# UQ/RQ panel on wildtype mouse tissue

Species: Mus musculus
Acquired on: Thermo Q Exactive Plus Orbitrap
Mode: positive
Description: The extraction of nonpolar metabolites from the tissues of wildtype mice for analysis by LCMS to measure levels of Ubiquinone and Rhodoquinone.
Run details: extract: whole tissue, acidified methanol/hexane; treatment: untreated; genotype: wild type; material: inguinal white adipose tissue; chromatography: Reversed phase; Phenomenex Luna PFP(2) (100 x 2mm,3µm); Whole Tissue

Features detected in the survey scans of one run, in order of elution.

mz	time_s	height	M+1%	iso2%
898.8	258	2.6e4	-	-
696.6	258	2.6e4	-	-
797.6	258	2.5e4	-	-
754.6	258	2.4e4	-	-
756.6	258	2.3e4	-	-
668.6	258	2.2e4	-	-
622.5	258	2.2e4	-	-
639.6	258	2.2e4	-	-
651.6	258	1.9e4	-	-
741.6	258	1.9e4	-	-
846.6	258	1.8e4	-	-
712.6	258	1.8e4	-	-
626.6	258	1.7e4	-	-
623.5	258	1.7e4	-	-
636.5	258	1.7e4	-	-
862.6	258	1.5e4	-	-
767.7	258	1.5e4	-	-
991.7	258	1.4e4	-	-
779.6	258	1.3e4	-	-
725.6	258	1.3e4	-	-
667.6	258	1.3e4	-	-
621.5	258	1.3e4	-	-
605.5	258	1.2e4	-	-
982.7	258	1.1e4	-	-
659.5	259	3.7e4	-	-
757.6	259	2.9e4	-	-
650.6	259	2.7e4	-	-
616.5	259	2.6e4	-	-
715.6	259	2.4e4	-	-
713.6	259	2.0e4	-	-
847.6	259	2.0e4	-	-
843.7	259	1.8e4	-	-
910.2	259	9.1e3	-	-
618.5	260	1.7e4	-	-
695.4	260	3.7e4	-	-
601.5	260	3.3e4	-	-
740.6	260	2.1e4	-	-
606.5	260	1.1e4	-	-
666.7	261	1.7e4	-	-
604.0	261	1.6e4	-	-
693.0	261	1.4e4	-	-
809.1	261	1.2e4	-	-
610.6	261	2.4e4	-	-
797.6	261	1.9e4	-	-
608.6	261	1.9e4	-	-
792.7	261	1.7e4	-	-
878.7	261	1.5e4	-	-
848.6	261	1.4e4	-	-
898.8	262	3.5e4	-	-
611.4	262	1.7e4	-	-
992.7	263	1.7e4	-	-
609.6	263	1.4e4	-	-
606.5	263	1.4e4	-	-
739.6	263	1.0e4	-	-
938.7	263	3.6e4	-	-
652.6	263	2.6e4	-	-
808.1	263	2.4e4	-	-
613.5	263	2.1e4	-	-
854.7	263	1.9e4	-	-
687.6	263	1.6e4	-	-
798.6	263	1.5e4	-	-
617.5	264	1.6e4	-	-
894.2	265	3.1e4	-	-
852.7	265	2.3e4	-	-
731.6	265	2.1e4	-	-
834.7	265	1.2e4	-	-
639.6	265	1.1e4	-	-
618.6	265	1.1e4	-	-
703.5	266	2.7e4	-	-
601.5	266	2.6e4	-	-
766.7	266	2.4e4	-	-
796.6	266	2.0e4	-	-
797.6	266	1.7e4	-	-
888.8	266	1.7e4	-	-
923.2	266	1.5e4	-	-
687.5	266	2.6e4	-	-
726.5	266	2.4e4	-	-
872.8	266	2.3e4	-	-
676.5	266	2.1e4	-	-
679.6	266	1.3e4	-	-
649.5	266	1.1e4	-	-
647.5	267	2.8e4	-	-
757.6	267	2.4e4	-	-
632.6	267	1.7e4	-	-
762.7	267	1.5e4	-	-
904.7	267	1.4e4	-	-
677.0	267	1.1e4	-	-
631.3	268	2.4e4	-	-
745.6	268	1.9e4	-	-
700.6	268	2.0e4	-	-
609.6	268	1.6e4	-	-
739.6	269	1.1e4	-	-
709.6	269	9.6e3	-	-
610.6	269	2.5e4	-	-
639.4	269	2.3e4	-	-
692.6	269	2.1e4	-	-
834.7	269	1.8e4	-	-
607.0	269	1.2e4	-	-
734.7	269	8.9e3	-	-
808.7	270	3.3e4	-	-
628.5	270	2.9e4	-	-
684.5	270	2.9e4	-	-
829.6	270	2.8e4	-	-
890.7	270	2.7e4	-	-
764.7	270	2.7e4	-	-
861.6	270	2.6e4	62	-
620.0	270	1.8e4	-	-
627.5	270	1.6e4	-	-
874.6	270	1.5e4	-	-
626.6	270	1.4e4	-	-
645.5	271	3.9e4	26	-
629.5	271	3.8e4	58	-
689.5	271	3.4e4	-	-
633.5	271	3.4e4	-	-
646.5	271	3.3e4	-	-
672.5	271	3.3e4	-	-
699.5	271	2.9e4	-	-
633.0	271	2.2e4	-	-
825.7	271	2.2e4	-	-
820.7	271	2.2e4	77	-
854.7	271	2.0e4	-	-
632.7	271	1.6e4	-	-
630.8	271	1.3e4	-	-
852.7	271	3.8e4	-	-
771.6	271	3.7e4	-	-
762.6	271	3.1e4	30	-
600.5	271	3.1e4	-	-
803.6	271	2.9e4	-	-
717.5	271	2.7e4	-	-
667.5	271	2.2e4	-	-
782.7	271	1.8e4	-	-
623.5	271	1.7e4	-	-
768.7	271	1.6e4	-	-
807.7	271	1.3e4	-	-
649.6	271	1.2e4	-	-
646.7	271	1.1e4	-	-
813.6	272	3.9e4	-	-
738.7	272	3.6e4	-	-
708.6	272	3.5e4	43	-
874.8	272	3.5e4	55	-
668.5	272	3.4e4	57	-
712.6	272	3.3e4	56	-
727.6	272	3.2e4	-	-
662.6	272	3.1e4	-	-
878.7	272	3.1e4	84	-
653.5	272	3.0e4	53	-
750.5	272	3.0e4	71	-
678.6	272	3.0e4	-	-
652.6	272	2.9e4	26	-
643.5	272	2.8e4	-	-
666.5	272	2.8e4	-	-
900.8	272	2.7e4	-	-
990.8	272	2.5e4	-	-
682.6	272	2.5e4	-	-
818.6	272	2.4e4	-	-
996.8	272	2.3e4	-	-
992.8	272	2.1e4	69	-
876.7	272	2.0e4	-	-
737.6	272	1.9e4	-	-
846.7	272	1.8e4	-	-
998.8	272	1.1e4	59	-
784.6	273	4.0e4	-	-
801.6	273	3.9e4	74	-
752.7	273	3.9e4	43	-
699.6	273	3.7e4	-	-
804.6	273	3.7e4	-	-
616.6	273	3.6e4	-	-
729.6	273	3.6e4	-	-
770.6	273	3.5e4	-	-
780.7	273	3.4e4	-	-
774.6	273	3.4e4	-	-
785.6	273	3.3e4	-	-
605.6	273	3.3e4	58	-
644.5	273	3.3e4	-	-
628.5	273	3.2e4	-	-
763.5	273	2.9e4	-	-
755.6	273	2.7e4	-	-
783.6	273	2.7e4	-	-
681.6	273	2.6e4	-	-
711.6	273	2.6e4	-	-
754.6	273	2.6e4	-	-
607.6	273	2.5e4	-	-
668.6	273	2.5e4	-	-
600.5	273	2.4e4	-	-
638.7	273	2.4e4	47	-
824.7	273	2.4e4	-	-
974.7	273	2.3e4	-	-
776.7	273	2.1e4	66	-
741.6	273	2.0e4	-	-
740.6	273	2.0e4	-	-
779.7	273	2.0e4	-	-
622.6	273	1.9e4	-	-
717.6	273	1.9e4	-	-
982.3	273	1.9e4	59	-
994.8	273	1.9e4	73	-
988.7	273	1.8e4	-	-
793.7	273	1.5e4	-	-
821.7	273	1.3e4	-	-
791.7	273	1.1e4	-	-
703.6	273	4.0e4	-	-
836.7	273	3.4e4	-	-
902.7	273	2.2e4	-	-
769.6	273	2.0e4	-	-
762.7	274	1.3e4	-	-
651.6	274	1.1e4	-	-
724.5	274	3.0e4	-	-
670.6	274	2.0e4	-	-
732.6	274	1.5e4	-	-
628.5	275	2.9e4	-	-
778.7	276	2.9e4	-	-
834.7	276	2.6e4	63	-
693.5	276	2.6e4	-	-
790.7	276	2.2e4	-	-
652.6	276	1.6e4	-	-
722.6	276	3.8e4	44	-
791.6	276	3.3e4	-	-
609.0	276	2.7e4	39	-
605.6	276	2.6e4	-	-
609.5	276	2.1e4	-	-
824.7	276	1.5e4	-	-
822.7	277	3.7e4	47	-
812.6	277	3.2e4	-	-
689.6	277	1.5e4	-	-
904.7	277	3.3e4	-	-
970.7	277	2.9e4	-	-
919.2	277	2.5e4	-	-
715.6	277	2.5e4	-	-
918.2	277	2.4e4	-	-
671.6	277	1.9e4	-	-
660.6	277	1.9e4	-	-
997.8	277	1.5e4	-	-
643.0	277	1.3e4	-	-
627.5	277	1.1e4	-	-
817.6	278	3.3e4	60	-
956.7	278	3.0e4	-	-
656.0	278	2.6e4	-	-
981.7	278	2.3e4	-	-
655.0	278	2.1e4	-	-
795.6	278	1.8e4	-	-
669.0	278	1.7e4	-	-
742.6	278	1.7e4	-	-
642.0	278	1.2e4	-	-
640.5	278	9.9e3	-	-
629.5	279	3.0e4	-	-
757.6	279	2.8e4	-	-
845.6	279	2.7e4	-	-
862.7	279	1.8e4	-	-
676.5	279	3.9e4	28	-
842.7	279	3.3e4	-	-
650.6	279	3.1e4	47	-
746.7	279	2.9e4	-	-
694.6	279	2.9e4	-	-
820.7	279	2.8e4	-	-
651.5	279	2.6e4	-	-
805.6	279	2.1e4	60	-
851.6	279	1.8e4	-	-
745.6	279	1.2e4	-	-
644.6	280	4.0e4	39	-
629.6	280	3.6e4	-	-
734.7	280	3.2e4	-	-
825.6	280	2.5e4	-	-
613.6	280	2.5e4	-	-
717.4	281	3.2e4	-	-
836.7	281	3.0e4	-	-
788.9	281	1.0e4	-	-
708.7	281	3.0e4	-	-
800.6	282	3.6e4	-	-
692.4	282	3.2e4	-	-
765.4	282	3.0e4	-	-
811.3	282	2.8e4	-	-
756.3	282	2.7e4	-	-
670.4	282	2.3e4	-	-
855.3	282	1.9e4	-	-
823.6	282	1.8e4	-	-
850.4	282	1.8e4	-	-
824.5	282	1.6e4	-	-
721.5	282	3.9e4	-	-
662.4	282	2.9e4	-	-
796.6	282	2.6e4	-	-
852.4	282	1.6e4	-	-
753.6	283	3.0e4	-	-
682.8	283	1.2e4	-	-
636.0	283	8.8e3	-	-
768.6	284	1.5e4	-	-
781.6	284	2.9e4	-	-
978.8	284	2.6e4	-	-
797.6	284	2.3e4	-	-
600.6	284	2.1e4	-	-
760.2	284	1.8e4	69	-
994.8	284	1.3e4	-	-
983.7	285	3.9e4	74	-
624.5	285	3.6e4	-	-
877.7	285	3.4e4	-	-
624.6	285	3.0e4	-	-
799.6	285	2.7e4	-	-
722.6	285	1.6e4	-	-
611.0	285	1.6e4	-	-
727.6	285	1.3e4	-	-
714.7	285	1.1e4	-	-
643.5	285	4.0e4	-	-
955.7	285	4.0e4	-	-
947.3	285	2.5e4	-	-
735.5	286	4.0e4	-	-
980.3	286	3.3e4	-	-
638.6	286	3.3e4	-	-
650.0	286	3.1e4	41	-
670.5	286	2.9e4	-	-
650.5	286	2.8e4	-	-
633.5	286	2.4e4	-	-
934.3	286	2.3e4	-	-
743.6	286	2.3e4	-	-
935.3	286	2.2e4	-	-
609.6	286	2.2e4	-	-
658.0	286	2.1e4	-	-
834.6	286	1.9e4	-	-
989.7	286	1.8e4	-	-
716.6	286	1.8e4	-	-
644.0	286	1.0e4	-	-
689.5	287	3.3e4	-	-
946.8	287	3.3e4	-	-
690.5	287	3.0e4	-	-
691.0	287	3.0e4	-	-
780.7	287	2.9e4	-	-
602.6	287	2.9e4	-	-
820.7	287	2.7e4	-	-
845.6	287	2.6e4	-	-
948.7	287	2.6e4	-	-
771.6	287	2.5e4	-	-
631.6	287	2.5e4	-	-
692.6	287	2.4e4	44	-
981.7	287	2.4e4	81	-
747.6	287	2.4e4	-	-
670.0	287	2.2e4	-	-
657.0	287	2.1e4	-	-
742.6	287	2.1e4	-	-
698.6	287	2.1e4	-	-
782.6	287	2.0e4	-	-
752.6	287	1.9e4	-	-
991.7	287	1.8e4	-	-
699.6	287	1.8e4	-	-
661.5	287	1.8e4	-	-
671.0	287	1.7e4	-	-
695.6	287	1.5e4	-	-
645.0	287	1.3e4	-	-
683.0	287	1.3e4	-	-
981.3	287	3.8e4	-	-
668.6	287	3.8e4	-	-
620.6	287	3.6e4	54	-
732.6	287	3.4e4	-	-
803.7	287	2.7e4	-	-
786.6	287	2.5e4	-	-
696.6	287	1.9e4	-	-
967.3	287	1.8e4	78	-
666.6	287	1.7e4	-	-
678.0	287	1.6e4	-	-
704.0	287	1.5e4	-	-
817.7	287	1.5e4	-	-
794.7	287	1.3e4	-	-
690.0	287	1.3e4	-	-
741.6	287	1.1e4	-	-
798.7	288	3.2e4	-	-
651.5	288	2.0e4	-	-
661.5	288	1.7e4	-	-
677.0	288	1.2e4	-	-
739.6	288	9.1e3	-	-
656.5	289	1.8e4	-	-
665.0	289	1.7e4	-	-
722.7	289	1.3e4	-	-
768.6	289	9.7e3	-	-
619.5	289	3.0e4	-	-
744.6	289	2.4e4	59	-
638.6	289	1.4e4	-	-
628.5	290	3.1e4	-	-
672.6	290	2.9e4	52	22
972.7	290	2.1e4	-	-
738.7	290	1.9e4	-	-
740.6	290	1.1e4	-	-
730.7	290	1.4e4	-	-
613.6	291	2.6e4	-	-
705.6	291	2.3e4	-	-
739.5	292	2.7e4	-	-
718.6	292	2.7e4	-	-
697.6	292	1.9e4	48	-
722.7	292	1.1e4	-	-
713.5	292	2.5e4	-	-
807.7	292	2.3e4	-	-
762.7	292	2.0e4	67	-
988.8	292	1.5e4	-	-
804.7	293	3.8e4	47	-
930.8	293	3.8e4	-	-
757.6	293	2.3e4	-	-
639.6	293	2.0e4	-	-
845.7	293	1.5e4	-	-
810.7	293	1.4e4	-	-
985.7	293	3.7e4	88	-
820.7	293	3.4e4	48	-
778.7	293	2.2e4	65	-
774.6	293	1.7e4	-	-
707.6	294	2.3e4	-	-
847.7	295	1.9e4	-	-
